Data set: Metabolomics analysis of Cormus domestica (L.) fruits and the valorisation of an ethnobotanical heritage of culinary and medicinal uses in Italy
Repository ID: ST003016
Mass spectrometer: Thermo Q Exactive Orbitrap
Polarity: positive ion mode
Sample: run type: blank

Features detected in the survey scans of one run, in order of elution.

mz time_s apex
606.473 779 3.1e5
287.132 779 3.1e5
413.302 779 2.7e5
314.885 779 2.2e6
157.047 779 6.2e5
249.109 779 4.2e5
269.136 779 5.4e5
73.013 779 4.3e5
110.009 780 8.6e5
622.842 780 4.4e5
236.071 780 1.7e6
135.038 780 1.3e6
145.954 780 1.2e6
87.083 780 6.6e5
255.120 780 5.7e5
171.063 780 5.5e5
111.044 780 3.2e5
418.879 781 1.1e6
120.020 781 5.0e5
249.045 781 4.9e5
123.050 781 4.0e5
578.821 781 3.9e5
282.905 781 2.4e6
350.892 781 2.0e6
316.884 781 1.7e6
486.867 781 8.5e5
150.008 781 6.4e5
554.854 781 6.0e5
136.112 781 5.6e5
512.830 781 4.3e5
246.898 781 1.9e6
117.982 781 1.4e6
591.495 781 8.6e5
510.834 781 6.4e5
262.992 781 6.4e5
252.960 781 5.9e5
201.073 781 5.4e5
121.053 781 5.2e5
125.096 781 3.2e5
374.859 781 1.6e6
151.081 781 1.6e6
248.896 781 1.2e6
174.061 781 1.1e6
130.122 781 1.0e6
170.957 781 6.2e5
436.829 781 6.2e5
166.061 782 2.3e6
278.970 782 2.0e6
193.055 782 6.3e5
314.931 782 7.8e5
167.988 782 7.3e5
378.854 782 6.0e5
285.167 782 5.7e5
504.816 782 4.9e5
232.928 782 4.7e5
261.919 782 4.5e5
372.319 782 4.4e5
167.013 782 4.2e5
198.097 782 4.1e5
214.917 782 2.0e6
203.059 782 1.7e6
376.855 782 9.5e5
442.846 782 8.8e5
230.966 782 6.3e5
264.954 782 6.1e5
444.843 782 5.7e5
259.094 782 5.7e5
909.785 782 5.3e5
400.868 782 4.9e5
340.894 782 4.8e5
442.300 782 4.4e5
376.901 782 4.3e5
308.868 783 1.7e6
169.083 783 6.5e5
249.101 783 5.5e5
171.074 783 5.2e5
141.138 783 1.0e6
176.023 783 8.6e5
124.976 783 8.5e5
338.232 783 7.8e5
112.007 783 7.1e5
178.010 783 6.7e5
212.935 783 6.0e5
136.004 783 5.6e5
176.913 783 2.1e6
191.022 783 2.0e6
190.038 783 1.2e6
89.961 783 9.0e5
119.980 783 8.5e5
139.063 783 5.5e5
103.978 783 5.3e5
160.045 783 4.4e5
87.029 783 4.4e5
143.997 784 2.0e6
178.910 784 1.2e6
279.911 784 1.2e6
88.952 784 1.1e6
130.965 784 9.3e5
217.074 784 7.4e5
324.217 784 7.2e5
